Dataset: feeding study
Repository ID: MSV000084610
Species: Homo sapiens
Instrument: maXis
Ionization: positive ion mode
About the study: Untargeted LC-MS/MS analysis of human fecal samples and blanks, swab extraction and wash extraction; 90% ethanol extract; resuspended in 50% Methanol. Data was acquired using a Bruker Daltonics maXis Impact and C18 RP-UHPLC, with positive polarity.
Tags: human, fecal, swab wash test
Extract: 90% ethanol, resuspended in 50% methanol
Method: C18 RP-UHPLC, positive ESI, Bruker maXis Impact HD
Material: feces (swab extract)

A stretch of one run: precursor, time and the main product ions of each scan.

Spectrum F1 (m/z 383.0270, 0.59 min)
109.0280: 0.05
120.0797: 0.10
121.0066: 0.06
127.0391: 0.07
132.0791: 0.07
143.1179: 0.08
155.0721: 0.06
158.9933: 0.07
165.0145: 0.07
166.0845: 0.07
177.0348: 0.05
182.0652: 0.07
183.0895: 0.05
202.0848: 0.05
203.0070: 0.75
205.0074: 0.19
223.0912: 0.06
228.0647: 0.06
238.0845: 0.05
269.0927: 0.07
276.0932: 0.06
279.0778: 0.09
335.0992: 0.07
381.1876: 0.06
383.0280: 1.00

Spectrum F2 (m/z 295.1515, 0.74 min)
93.0556: 0.08
123.0804: 0.12
125.0979: 0.07
130.0643: 0.09
144.0800: 0.20
146.0598: 0.09
150.0900: 0.08
163.0419: 0.08
167.0786: 0.06
168.0815: 0.12
169.0771: 0.07
175.1120: 0.09
181.0821: 0.08
182.0881: 0.06
197.1080: 0.13
209.0943: 0.12
220.0862: 0.07
222.1026: 0.06
223.0937: 0.06
224.1179: 1.00
225.1189: 0.12
233.1187: 0.08
235.1315: 0.06
236.1260: 0.06
237.1079: 0.26
262.0958: 0.06
293.1317: 0.11
295.1546: 0.13

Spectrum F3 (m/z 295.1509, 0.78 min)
81.0436: 0.05
95.0585: 0.07
109.0640: 0.08
118.0653: 0.06
123.0799: 0.14
124.0899: 0.05
130.0636: 0.20
131.0047: 0.06
144.0801: 0.13
146.0657: 0.05
158.9755: 0.05
163.0773: 0.05
169.0785: 0.07
171.0928: 0.05
181.0881: 0.07
182.0842: 0.05
197.1072: 0.09
207.0909: 0.09
208.0874: 0.08
209.0963: 0.25
222.1018: 0.05
224.1169: 1.00
225.1232: 0.05
234.1047: 0.20
236.1184: 0.07
237.1089: 0.24
293.1348: 0.06
295.1516: 0.12

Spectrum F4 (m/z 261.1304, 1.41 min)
115.0556: 0.03
118.0660: 0.04
131.0015: 0.05
142.0651: 0.31
143.0676: 0.07
144.0796: 0.04
145.0743: 0.04
146.0607: 0.04
170.0600: 1.00
171.0640: 0.08
183.0911: 0.03
188.0710: 0.35
195.0903: 0.06
197.1016: 0.03
213.1016: 0.03
214.0589: 0.04
241.0972: 0.03
259.1098: 0.05
261.1328: 0.17

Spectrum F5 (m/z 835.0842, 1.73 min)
151.0298: 0.07
153.0260: 0.06
179.0259: 0.09
196.0553: 0.14
197.0368: 0.30
198.0465: 0.07
199.0331: 0.15
214.0629: 1.00
215.0672: 0.09
216.0598: 0.39
622.0299: 0.89
623.0320: 0.10

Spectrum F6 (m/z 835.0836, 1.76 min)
115.0544: 0.05
151.0299: 0.16
153.0305: 0.05
179.0240: 0.06
196.0533: 0.16
197.0366: 0.21
198.0459: 0.07
199.0363: 0.04
211.0930: 0.03
214.0635: 1.00
215.0675: 0.11
216.0614: 0.27
217.0634: 0.04
622.0284: 1.00
623.0304: 0.10

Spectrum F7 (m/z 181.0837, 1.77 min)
93.0692: 0.03
115.0540: 0.46
116.0620: 0.49
117.0660: 0.06
123.0803: 0.08
126.0471: 0.06
144.0564: 1.00
145.0605: 0.08

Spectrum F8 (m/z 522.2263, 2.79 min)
112.1130: 0.05
147.0444: 0.46
155.1140: 0.11
176.1079: 0.22
177.1092: 0.06
203.1195: 0.06
204.1007: 0.09
206.1187: 0.87
207.1224: 0.06
223.1424: 0.13
239.1232: 0.05
253.1397: 0.05
267.1252: 0.12
268.9899: 0.05
276.2026: 0.07
277.1911: 0.25
279.1237: 0.06
281.1386: 0.05
294.2184: 1.00
295.2211: 0.16
303.1663: 0.10
320.1948: 0.12
321.1971: 0.05
398.2354: 0.07
423.2244: 0.12
424.2292: 0.06
440.2562: 0.92
441.2566: 0.31

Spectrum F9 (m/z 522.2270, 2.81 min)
107.0485: 0.07
147.0446: 0.56
149.0569: 0.08
155.1172: 0.15
172.1439: 0.09
176.1070: 0.12
204.1017: 0.14
206.1176: 0.69
207.1246: 0.10
223.1441: 0.06
237.1066: 0.07
251.1256: 0.10
253.1368: 0.06
265.1470: 0.06
277.1899: 0.54
278.1936: 0.10
281.1319: 0.08
292.2050: 0.10
294.2163: 0.88
295.2212: 0.16
303.1691: 0.10
320.1968: 0.28
321.1975: 0.08
337.1085: 0.08
398.2405: 0.06
423.2281: 0.12
440.2550: 1.00
441.2590: 0.57

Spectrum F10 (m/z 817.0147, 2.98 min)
221.0190: 0.10
223.0150: 0.03
238.9847: 0.10
240.9819: 0.06
419.0038: 1.00
420.0070: 0.14
421.0009: 0.88
422.0040: 0.12
422.9992: 0.23

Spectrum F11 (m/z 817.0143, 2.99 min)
221.0189: 0.11
223.0154: 0.03
238.9851: 0.09
240.9823: 0.07
419.0038: 1.00
420.0081: 0.14
421.0015: 0.83
422.0049: 0.12
422.9988: 0.22

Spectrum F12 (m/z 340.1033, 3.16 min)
84.0812: 0.05
103.0521: 0.08
109.1025: 0.04
110.0715: 0.05
111.0066: 0.08
120.0808: 1.00
121.0815: 0.06
123.0454: 0.05
123.0814: 0.05
129.0242: 0.05
131.0509: 0.07
135.0459: 0.04
139.0014: 0.17
166.0854: 0.17
175.1143: 0.05
191.0650: 0.05
201.0418: 0.05
203.1035: 0.05
230.0816: 0.38
231.0842: 0.09
258.0752: 0.05
277.0914: 0.05
281.1417: 0.05
283.0874: 0.04

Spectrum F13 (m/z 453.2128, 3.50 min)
85.0320: 0.02
123.0796: 0.02
136.0784: 0.03
164.0696: 0.02
193.0950: 0.02
201.1226: 0.02
209.0806: 0.03
223.1209: 0.02
237.1118: 0.02
251.0875: 0.03
265.1038: 0.02
267.1244: 0.02
267.1482: 0.02
269.1351: 0.02
278.1337: 0.02
283.1487: 0.02
288.0883: 0.02
328.2162: 0.03
329.2238: 0.02
393.2078: 0.09
451.2158: 0.52
453.2125: 1.00

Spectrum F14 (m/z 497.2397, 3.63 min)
437.2391: 0.18
438.2481: 0.04
495.2450: 1.00
497.2405: 0.47

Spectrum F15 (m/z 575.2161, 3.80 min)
86.0962: 0.03
123.0434: 0.03
180.1043: 0.07
201.1258: 0.05
211.0927: 0.04
229.1564: 0.08
249.1127: 0.07
250.1208: 0.03
258.1570: 0.03
261.1112: 0.03
267.1593: 0.10
271.1138: 0.03
275.0813: 0.03
279.1217: 0.03
289.0979: 0.03
293.1442: 0.04
295.1485: 0.03
329.1602: 0.09
330.1591: 0.03
337.1284: 0.02
345.1559: 0.05
443.1803: 0.04
451.1382: 0.03
560.1911: 0.03
571.3182: 0.03
572.3282: 0.34
573.3281: 0.08
575.2150: 1.00

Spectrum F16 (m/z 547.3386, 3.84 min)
87.0461: 0.14
89.0607: 1.00
120.0824: 0.04
131.0696: 0.06
133.0870: 0.75
134.0921: 0.10
136.0784: 0.10
177.1133: 0.17
180.1015: 0.04
183.0663: 0.04
195.1199: 0.04
215.1403: 0.10
238.0486: 0.04
267.0896: 0.04
267.1593: 0.16
285.1321: 0.05
303.1265: 0.07
303.1684: 0.05
307.1201: 0.06
323.1368: 0.05
337.2643: 0.07
341.1172: 0.06
341.1610: 0.04
353.1116: 0.04
371.1186: 0.05
412.2870: 0.05
515.1695: 0.06
527.2796: 0.05

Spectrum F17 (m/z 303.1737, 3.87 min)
93.0724: 0.04
108.0813: 0.04
120.0823: 0.11
121.0887: 0.05
123.0850: 0.06
124.0764: 0.38
128.0278: 0.04
134.0687: 0.03
134.0978: 0.04
138.0916: 0.12
139.0072: 0.04
153.0249: 0.03
159.1199: 0.04
162.0907: 0.04
164.0713: 0.04
165.0735: 0.03
172.0525: 0.05
179.0945: 0.06
180.1037: 1.00
181.1057: 0.08
254.0851: 0.04
260.1036: 0.04
277.1248: 0.03

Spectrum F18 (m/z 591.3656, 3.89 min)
87.0450: 0.08
89.0612: 0.79
90.0638: 0.04
131.0721: 0.04
133.0876: 1.00
134.0927: 0.04
175.0979: 0.03
177.1139: 0.33
178.1176: 0.04
180.1041: 0.06
221.1390: 0.05
267.1601: 0.04
447.1496: 0.03
465.1543: 0.24
466.1589: 0.05

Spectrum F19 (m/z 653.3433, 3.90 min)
123.0408: 0.02
136.0792: 0.02
193.0822: 0.01
209.0813: 0.02
267.1232: 0.01
267.1563: 0.02
279.1202: 0.01
293.1494: 0.01
303.1732: 0.01
307.1179: 0.01
323.1467: 0.02
325.1204: 0.02
329.1535: 0.03
330.1573: 0.01
335.1375: 0.02
337.1426: 0.02
339.1508: 0.02
341.1539: 0.02
351.1328: 0.03
363.1230: 0.02
369.1902: 0.02
395.1649: 0.02
411.1987: 0.01
417.1833: 0.02
469.1595: 0.02
532.2427: 0.01
651.2566: 0.02
653.3433: 1.00

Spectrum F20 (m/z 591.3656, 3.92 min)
87.0449: 0.05
89.0612: 0.88
90.0647: 0.06
120.0833: 0.04
131.0712: 0.08
133.0881: 1.00
134.0909: 0.06
177.1137: 0.35
178.1172: 0.05
180.1053: 0.18
215.0895: 0.04
221.1402: 0.11
255.1201: 0.06
267.1246: 0.05
267.1619: 0.07
279.1242: 0.05
283.1206: 0.05
287.1386: 0.07
288.1385: 0.04
295.1180: 0.04
303.1713: 0.05
329.1553: 0.14
335.1501: 0.04
345.1528: 0.08
358.1656: 0.04
447.1428: 0.04
465.1591: 0.47
466.1610: 0.12

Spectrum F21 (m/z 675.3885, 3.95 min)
89.0603: 0.12
99.0444: 0.05
133.0881: 0.13
137.0603: 0.04
155.0725: 0.06
177.1134: 0.03
209.0782: 0.03
223.0971: 0.05
341.1616: 0.04
345.1501: 0.03
357.1507: 0.04
417.1762: 0.04
673.3500: 1.00

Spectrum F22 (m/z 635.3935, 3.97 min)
87.0450: 0.09
89.0611: 0.66
90.0639: 0.05
131.0716: 0.05
133.0877: 1.00
134.0899: 0.08
175.0992: 0.05
177.1136: 0.27
178.1189: 0.04
329.1635: 0.03
335.1425: 0.05
577.2298: 0.03

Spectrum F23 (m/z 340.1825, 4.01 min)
85.0295: 0.46
97.0665: 0.80
109.0723: 0.65
111.0817: 0.44
119.0853: 0.39
121.1056: 0.40
124.0818: 0.66
125.0869: 0.51
133.1030: 0.41
136.0761: 0.83
137.0585: 0.45
147.1211: 0.41
162.0945: 0.38
164.0748: 0.50
165.0506: 0.67
165.0803: 0.72
173.1326: 0.39
181.0826: 0.63
183.0648: 1.00
189.0444: 0.73
193.1214: 0.39
209.0495: 0.47
209.0808: 0.99
223.0998: 0.47
245.0731: 0.48
249.1174: 0.38
267.1215: 0.39
323.1220: 0.40

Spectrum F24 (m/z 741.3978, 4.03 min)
133.0875: 0.01
147.1198: 0.01
156.0790: 0.01
177.1160: 0.01
180.1000: 0.02
187.1054: 0.01
209.0827: 0.01
210.0862: 0.01
253.1967: 0.01
256.1346: 0.01
267.1229: 0.01
295.1205: 0.01
303.1736: 0.01
304.1783: 0.01
315.1484: 0.01
327.1103: 0.01
329.1609: 0.01
341.1628: 0.01
369.1690: 0.01
399.2310: 0.01
407.1942: 0.01
415.2002: 0.01
423.2134: 0.01
424.1891: 0.01
427.2033: 0.01
708.9924: 0.01
739.4431: 0.01
741.3966: 1.00

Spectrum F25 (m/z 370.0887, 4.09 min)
106.0670: 0.05
135.0573: 0.76
136.0777: 0.16
204.0662: 0.09
205.0737: 0.15
236.0388: 1.00
237.0417: 0.09
238.0352: 0.05
254.0968: 0.05
336.1001: 0.04
337.1078: 0.24
338.1123: 0.04
370.0886: 0.28

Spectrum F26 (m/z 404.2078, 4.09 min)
151.0322: 0.05
166.0892: 0.06
180.1046: 0.05
196.0548: 1.00
197.0573: 0.10
197.0792: 0.07
198.0523: 0.36
199.0586: 0.04
206.1212: 0.14
207.1246: 0.05
234.0052: 0.09
235.9984: 0.07
243.0936: 0.15
252.0153: 0.09
255.1280: 0.05
270.0240: 0.18
272.0221: 0.06
279.1424: 0.11
280.1477: 0.05
288.0350: 0.18
290.0380: 0.05
294.0252: 0.06
296.0222: 0.05
312.0349: 0.15
330.0466: 0.05
336.0351: 0.07
378.1585: 0.08
404.2061: 0.31

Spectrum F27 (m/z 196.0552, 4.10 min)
115.0559: 0.48
116.0635: 0.56
117.0644: 0.04
118.0672: 0.08
119.0742: 0.16
125.0169: 0.62
127.0141: 0.17
138.0246: 0.06
143.0735: 0.09
144.0590: 1.00
145.0628: 0.07
151.0331: 0.44
152.0366: 0.03
153.0307: 0.09
154.0443: 0.09
179.0287: 0.09
189.0235: 0.04
196.0551: 0.39

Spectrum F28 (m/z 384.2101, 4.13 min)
89.0609: 0.15
113.0374: 0.08
121.0641: 0.11
124.0799: 0.09
133.0872: 0.09
137.0586: 0.08
149.1336: 0.09
152.0832: 0.08
153.0922: 0.08
157.0208: 0.10
157.0717: 0.09
164.0716: 0.08
177.1127: 0.08
180.1030: 0.20
181.0850: 0.15
181.1051: 0.12
183.0650: 0.14
191.1114: 0.08
222.0807: 0.08
237.1105: 0.10
251.0838: 0.10
255.1252: 0.19
258.1390: 0.25
260.1290: 0.24
279.1425: 0.08
329.2298: 0.08
382.2254: 0.08
384.2105: 1.00

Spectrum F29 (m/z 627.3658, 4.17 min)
123.0442: 0.01
169.0888: 0.01
180.1050: 0.01
181.1022: 0.01
209.0816: 0.01
233.0862: 0.01
271.1220: 0.01
283.0333: 0.01
303.1740: 0.01
304.1756: 0.01
325.1524: 0.01
326.1698: 0.01
329.1581: 0.01
332.1449: 0.01
343.1734: 0.04
344.1779: 0.04
345.1860: 0.01
398.1826: 0.01
415.2025: 0.01
416.2210: 0.01
428.2263: 0.02
429.2281: 0.01
500.2470: 0.02
501.2545: 0.07
502.2588: 0.02
624.0413: 0.02
625.3340: 0.10
627.3658: 1.00

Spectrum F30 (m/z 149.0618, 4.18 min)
77.0405: 0.23
95.0503: 0.14
105.0357: 1.00
106.0387: 0.11
149.0623: 0.11

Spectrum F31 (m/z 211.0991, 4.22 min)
77.0399: 0.13
91.0546: 0.04
97.0664: 0.03
105.0351: 1.00
106.0379: 0.10
109.0652: 0.04
149.0621: 0.39

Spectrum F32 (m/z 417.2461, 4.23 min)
86.0984: 0.09
87.0460: 0.09
89.0610: 1.00
123.0441: 0.21
133.0889: 0.99
159.0948: 0.07
166.0886: 0.08
167.0737: 0.44
168.0757: 0.09
173.0635: 0.13
177.1144: 0.40
179.0715: 0.06
180.1064: 0.13
181.0510: 0.16
183.0621: 0.06
193.0862: 0.07
197.0785: 0.08
205.0862: 0.08
209.0832: 0.09
220.1335: 0.13
221.1436: 0.09
233.0811: 0.22
249.1602: 0.06
255.1228: 0.23
275.1382: 0.06
283.1240: 0.06
287.1518: 0.11
293.1553: 0.06

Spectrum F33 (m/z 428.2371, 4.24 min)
89.0606: 0.07
93.0733: 0.01
109.0652: 0.02
123.0437: 0.02
123.0842: 0.02
133.0879: 0.04
177.1163: 0.03
180.1058: 0.03
209.0829: 0.02
218.1018: 0.01
221.1408: 0.03
223.0955: 0.02
233.0763: 0.03
240.1116: 0.02
251.0863: 0.02
265.1082: 0.01
267.1270: 0.03
277.1047: 0.03
297.1376: 0.02
301.1264: 0.03
303.1376: 0.01
304.1412: 0.01
337.1643: 0.02
365.1527: 0.02
425.2280: 0.07
425.7290: 0.09
426.2269: 0.02
428.2366: 1.00

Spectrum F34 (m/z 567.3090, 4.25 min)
89.0610: 0.05
111.0457: 0.02
133.0882: 0.04
155.0725: 0.01
169.0885: 0.01
177.1143: 0.02
180.1046: 0.05
181.0865: 0.01
181.1075: 0.01
217.1065: 0.02
233.0780: 0.02
243.1242: 0.02
261.1329: 0.01
265.1201: 0.01
269.1429: 0.01
277.1018: 0.01
303.1741: 0.03
305.1660: 0.03
323.1520: 0.01
349.1898: 0.02
393.2115: 0.03
437.2444: 0.03
542.2739: 0.01
564.3001: 0.15
564.8043: 0.12
565.3036: 0.07
565.7974: 0.01
567.3062: 1.00

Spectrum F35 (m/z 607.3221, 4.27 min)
343.1712: 1.00
344.1745: 0.26
345.1717: 0.03
464.2245: 0.10
465.2317: 0.06
466.2400: 0.05
467.2430: 0.04
483.2495: 0.04
589.3104: 0.04
607.3207: 0.23

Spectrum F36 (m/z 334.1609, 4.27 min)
123.0818: 0.05
129.0208: 0.05
130.0668: 1.00
131.0704: 0.15
142.0607: 0.03
144.0825: 0.42
145.0859: 0.04
146.0656: 0.04
154.0688: 0.07
156.0753: 0.03
157.0170: 0.04
169.0860: 0.04
180.1061: 0.03
188.0744: 0.19
191.0668: 0.03
227.1206: 0.04
240.0944: 0.05
255.1157: 0.11
256.1057: 0.06
257.1130: 0.20
258.1179: 0.17
259.1254: 0.07
260.1281: 0.04
261.1494: 0.03
279.1164: 0.03
301.1625: 0.03
319.1996: 0.03
332.2169: 0.06

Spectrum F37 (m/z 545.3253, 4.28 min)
89.0617: 0.08
109.0669: 0.05
111.0451: 0.06
123.0417: 0.11
123.0833: 0.05
124.0782: 0.12
133.0872: 0.11
137.0601: 0.06
139.0762: 0.06
166.0952: 0.05
180.1046: 1.00
181.1064: 0.24
182.1064: 0.05
187.1112: 0.08
195.1003: 0.06
209.0852: 0.06
221.0833: 0.05
233.0785: 0.12
249.1137: 0.08
255.1231: 0.05
303.1764: 0.22
304.1811: 0.06
335.1857: 0.08
339.1454: 0.06
341.1607: 0.08
375.1327: 0.05
405.1719: 0.05
423.1466: 0.07

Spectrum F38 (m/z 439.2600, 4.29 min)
89.0611: 1.00
90.0651: 0.07
102.0698: 0.07
124.0789: 0.07
133.0881: 0.72
134.0918: 0.05
144.0796: 0.18
166.0920: 0.08
177.1145: 0.32
178.1213: 0.04
179.1058: 0.04
180.1067: 0.11
199.0938: 0.08
209.0853: 0.04
221.1400: 0.10
233.0844: 0.04
237.1106: 0.05
251.1649: 0.04
267.1290: 0.09
279.1606: 0.04
305.1590: 0.06
312.1415: 0.09
317.1497: 0.04
381.1914: 0.04
391.1989: 0.05
419.2320: 0.04
436.2436: 0.05
437.2254: 0.09

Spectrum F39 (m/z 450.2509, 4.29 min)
89.0611: 0.04
120.0828: 0.02
124.0780: 0.01
133.0882: 0.03
136.0780: 0.02
144.0789: 0.02
157.0183: 0.02
163.0333: 0.01
166.0886: 0.02
174.0751: 0.01
177.1165: 0.04
180.1036: 0.09
194.0509: 0.01
211.0578: 0.01
221.1415: 0.01
233.0820: 0.02
236.0394: 0.03
237.0432: 0.02
265.1104: 0.01
277.0974: 0.02
326.1330: 0.02
375.1238: 0.01
425.2255: 0.02
447.2414: 0.08
447.7419: 0.06
448.0828: 0.01
448.2445: 0.03
450.2503: 1.00

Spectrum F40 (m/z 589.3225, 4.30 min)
87.0468: 0.02
89.0614: 0.11
111.0461: 0.02
131.0713: 0.02
133.0868: 0.10
137.0617: 0.02
155.0725: 0.02
177.1143: 0.03
180.1041: 0.05
194.0859: 0.02
199.0981: 0.02
209.0809: 0.02
217.1091: 0.02
287.1474: 0.02
303.1778: 0.02
305.1638: 0.02
325.1571: 0.01
341.1567: 0.02
342.1589: 0.02
393.2131: 0.01
437.2410: 0.02
481.2643: 0.03
564.2960: 0.02
586.3124: 0.12
586.8127: 0.08
587.3213: 0.07
587.8158: 0.03
589.3204: 1.00

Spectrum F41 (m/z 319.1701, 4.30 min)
106.0668: 0.08
124.0779: 0.05
132.0826: 0.05
134.0622: 0.16
135.0699: 0.10
136.0771: 0.05
148.0779: 1.00
149.0837: 0.12
166.0888: 0.74
167.0920: 0.06
176.0737: 0.14
194.0844: 0.53
195.0870: 0.06
231.1517: 0.03
258.1157: 0.03
259.1474: 0.04
273.1654: 0.04
301.1577: 0.04

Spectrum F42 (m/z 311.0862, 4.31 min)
92.0511: 0.15
108.0464: 0.34
127.0520: 0.04
141.0553: 0.04
154.0636: 0.10
155.0709: 0.07
156.0137: 0.40
156.0793: 1.00
157.0822: 0.06
173.0613: 0.08
218.0262: 0.09
230.0842: 0.04
245.1073: 0.12
311.0858: 0.20

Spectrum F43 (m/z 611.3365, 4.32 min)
89.0614: 0.04
133.0881: 0.03
177.1147: 0.01
180.1063: 0.01
199.0986: 0.01
243.1271: 0.01
261.1365: 0.02
305.1610: 0.01
331.1813: 0.01
343.1713: 0.03
344.1760: 0.04
345.1730: 0.01
349.1905: 0.02
393.2167: 0.01
437.2426: 0.02
465.2321: 0.01
466.2348: 0.02
467.2418: 0.01
468.2491: 0.01
481.2707: 0.01
586.3091: 0.01
590.3172: 0.01
591.3129: 0.01
608.3269: 0.14
608.8257: 0.09
609.3300: 0.07
609.8284: 0.01
611.3348: 1.00

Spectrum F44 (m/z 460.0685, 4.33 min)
87.0473: 0.11
89.0612: 0.82
102.0691: 0.12
124.0799: 0.13
131.0733: 0.08
133.0878: 1.00
136.0774: 0.18
144.0796: 0.17
166.0910: 0.13
177.1151: 0.61
178.1168: 0.07
179.0305: 0.35
180.1033: 0.26
205.0747: 0.20
207.0240: 0.09
221.1425: 0.11
225.0343: 0.18
236.0409: 0.52
243.1241: 0.07
287.1526: 0.10
305.1632: 0.07
331.1758: 0.07
391.1957: 0.07
401.0497: 0.07
427.0894: 0.13
435.2277: 0.07
457.2440: 0.07
460.0688: 0.33

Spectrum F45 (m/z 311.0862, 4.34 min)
92.0513: 0.18
108.0462: 0.38
127.0521: 0.03
141.0556: 0.05
154.0634: 0.11
155.0710: 0.07
156.0138: 0.35
156.0792: 1.00
157.0817: 0.06
173.0617: 0.09
218.0261: 0.09
230.0838: 0.05
245.1071: 0.11
311.0858: 0.15

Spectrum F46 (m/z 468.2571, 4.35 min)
271.1485: 0.04
285.1646: 0.19
286.1662: 0.04
343.1712: 0.19
344.1790: 1.00
345.1822: 0.25
468.2563: 0.09

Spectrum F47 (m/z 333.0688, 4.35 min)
123.0835: 0.10
130.0674: 0.10
137.0621: 0.10
144.0851: 0.07
150.0696: 0.05
179.0851: 0.04
189.1045: 0.06
212.1116: 0.09
213.1064: 0.05
214.1269: 0.10
215.1224: 0.05
227.1117: 0.09
228.0931: 0.11
229.1380: 0.29
239.1186: 0.06
240.0997: 0.08
241.0993: 0.07
242.1219: 0.06
243.1158: 0.19
255.1105: 0.08
257.1320: 1.00
258.1338: 0.11
277.1037: 0.04
285.1293: 0.27
286.1312: 0.05
331.1360: 0.05
331.2175: 0.05
333.0654: 0.13

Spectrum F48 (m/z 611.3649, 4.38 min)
89.0618: 0.64
133.0884: 1.00
137.0623: 0.13
177.1156: 0.41
180.1049: 0.65
239.1535: 0.13
303.1752: 0.44
323.1547: 0.13
341.1566: 0.22
343.1709: 0.54
344.1772: 0.68
345.1800: 0.16
358.1593: 0.17
359.1646: 0.83
360.1683: 0.87
361.1758: 0.20
465.2307: 0.44
466.2364: 0.49
467.2387: 0.15
482.2356: 0.21
483.2426: 0.35
484.2447: 0.20
485.2582: 0.23
590.3150: 0.19
591.3226: 0.14
608.3257: 0.36
608.8290: 0.16
609.3393: 0.53

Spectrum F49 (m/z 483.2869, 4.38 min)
87.0452: 0.12
89.0615: 0.79
122.0643: 0.06
124.0817: 0.10
131.0728: 0.08
133.0880: 1.00
138.0918: 0.08
144.0798: 0.24
166.0908: 0.24
168.0682: 0.10
177.1149: 0.63
178.1153: 0.08
179.0715: 0.07
180.1045: 0.47
181.1072: 0.07
199.0971: 0.06
209.0801: 0.07
218.0824: 0.06
221.1425: 0.20
223.0956: 0.07
267.1287: 0.07
331.1789: 0.08
345.1492: 0.20
349.1461: 0.11
359.1272: 0.08
375.2077: 0.06
479.2584: 0.08
481.2694: 0.06

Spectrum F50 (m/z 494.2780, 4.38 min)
89.0611: 0.03
123.0456: 0.01
133.0885: 0.02
144.0789: 0.01
166.0941: 0.01
177.1144: 0.02
180.1045: 0.02
218.1029: 0.01
221.1406: 0.01
267.1245: 0.01
343.1733: 0.01
367.1478: 0.01
469.2579: 0.01
491.2703: 0.05
491.7686: 0.04
492.2694: 0.01
494.2783: 1.00

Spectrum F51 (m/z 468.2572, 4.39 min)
271.1483: 0.04
285.1644: 0.23
286.1674: 0.05
343.1705: 0.19
344.1786: 1.00
345.1823: 0.23
468.2558: 0.06
